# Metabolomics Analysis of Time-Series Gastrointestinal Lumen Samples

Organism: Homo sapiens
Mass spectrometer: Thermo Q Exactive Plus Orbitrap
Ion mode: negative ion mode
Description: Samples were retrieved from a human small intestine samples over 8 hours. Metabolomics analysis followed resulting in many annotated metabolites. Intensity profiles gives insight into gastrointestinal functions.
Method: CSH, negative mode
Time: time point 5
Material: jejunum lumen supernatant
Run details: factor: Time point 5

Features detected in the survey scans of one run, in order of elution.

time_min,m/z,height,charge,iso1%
4.98,872.5607,1.5e5,-,-
4.98,915.5987,1.4e5,-,-
4.98,196.0237,1.1e5,-,-
4.98,212.0549,4.6e5,-,-
4.99,135.0342,2.4e5,-,-
4.99,214.0647,1.3e5,-,-
5.00,816.5306,1.4e5,-,-
5.00,226.0896,1.3e5,-,-
5.00,211.0660,1.1e5,-,-
5.01,137.0259,2.1e5,-,-
5.01,332.2695,1.2e5,-,-
5.01,420.3215,1.1e5,-,-
5.02,826.5587,7.9e5,1,59
5.02,568.4928,2.3e5,-,-
5.02,287.9933,1.3e5,-,-
5.02,554.4771,1.2e5,-,-
5.03,544.4484,4.1e5,1,36
5.03,922.5766,3.7e5,1,76
5.03,393.2829,3.3e5,-,-
5.03,445.3522,3.1e5,-,-
5.03,262.0200,2.9e5,-,-
5.03,908.5618,2.8e5,1,62
5.03,863.5643,2.1e5,-,-
5.03,211.2238,1.9e5,-,-
5.03,409.2432,1.6e5,-,-
5.03,156.9958,1.4e5,-,-
5.03,990.5637,1.3e5,-,-
5.04,292.8902,1.1e5,-,-
5.04,175.9515,9.3e4,-,-
5.05,286.9108,2.5e5,-,-
5.05,138.0180,1.1e5,-,-
5.05,373.0091,1.0e5,-,-
5.05,866.5895,6.6e5,1,48
5.05,508.3477,2.4e5,-,-
5.05,155.9454,2.1e5,-,-
5.05,439.2819,1.9e5,-,-
5.05,212.0990,1.8e5,-,-
5.05,288.9077,1.5e5,-,-
5.05,116.9269,1.3e5,-,-
5.05,218.9623,1.1e5,-,-
5.06,647.4426,3.0e5,-,-
5.06,469.2641,2.7e5,-,-
5.06,370.2426,1.8e5,-,-
5.07,671.4873,7.4e5,1,40
5.07,212.0925,5.0e5,-,-
5.07,230.0478,2.3e5,-,-
5.07,135.0342,2.2e5,-,-
5.07,213.0890,2.0e5,-,-
5.07,446.3557,1.4e5,-,-
5.07,159.1011,6.9e4,-,-
5.07,114.9347,6.8e4,-,-
5.08,212.0583,7.7e5,-,-
5.08,898.5772,3.2e5,-,-
5.08,657.4713,3.0e5,-,-
5.08,284.2667,1.8e5,-,-
5.08,242.9845,1.1e5,-,-
5.09,140.9998,8.5e5,-,-
5.09,493.3580,2.6e5,1,22
5.09,508.3738,1.8e5,-,-
5.09,256.0819,1.7e5,-,-
5.09,173.1168,7.1e4,-,-
5.10,213.1355,1.6e5,-,-
5.10,302.0875,1.4e5,-,-
5.10,157.0855,1.3e5,-,-
5.10,126.0908,1.2e5,-,-
5.10,226.0533,7.2e4,-,-
5.11,286.1103,1.4e5,-,-
5.12,803.5618,4.1e5,1,25
5.12,316.1029,2.8e5,-,-
5.12,135.0341,2.5e5,-,-
5.12,171.1375,2.4e5,-,-
5.12,899.5806,1.5e5,-,-
5.12,749.1521,1.5e5,-,-
5.12,383.1734,1.3e5,-,-
5.12,523.3089,1.0e5,-,-
5.12,145.0854,7.9e4,-,-
5.12,186.1124,7.8e4,-,-
5.12,187.3828,4.1e5,-,-
5.12,187.3881,2.1e5,-,-
5.12,187.6338,1.9e5,-,-
5.12,148.1116,1.8e5,-,-
5.12,533.4048,1.5e5,-,-
5.13,449.3108,7.1e5,1,29
5.13,761.5794,6.5e5,1,50
5.13,831.5352,5.8e5,1,49
5.13,445.3521,2.8e5,-,-
5.13,857.5980,2.3e5,-,-
5.13,212.0481,2.3e5,-,-
5.13,212.1026,1.8e5,-,-
5.13,819.5837,1.7e5,-,-
5.13,701.5591,1.7e5,-,-
5.13,577.4129,1.6e5,-,-
5.13,434.3369,1.4e5,-,-
5.13,817.5253,1.1e5,-,-
5.13,749.8967,7.6e4,-,-
5.14,298.1289,3.3e5,-,-
5.14,212.0958,2.9e5,-,-
5.14,294.1782,1.9e5,-,-
5.14,359.1524,1.8e5,-,-
5.14,213.0193,1.7e5,-,-
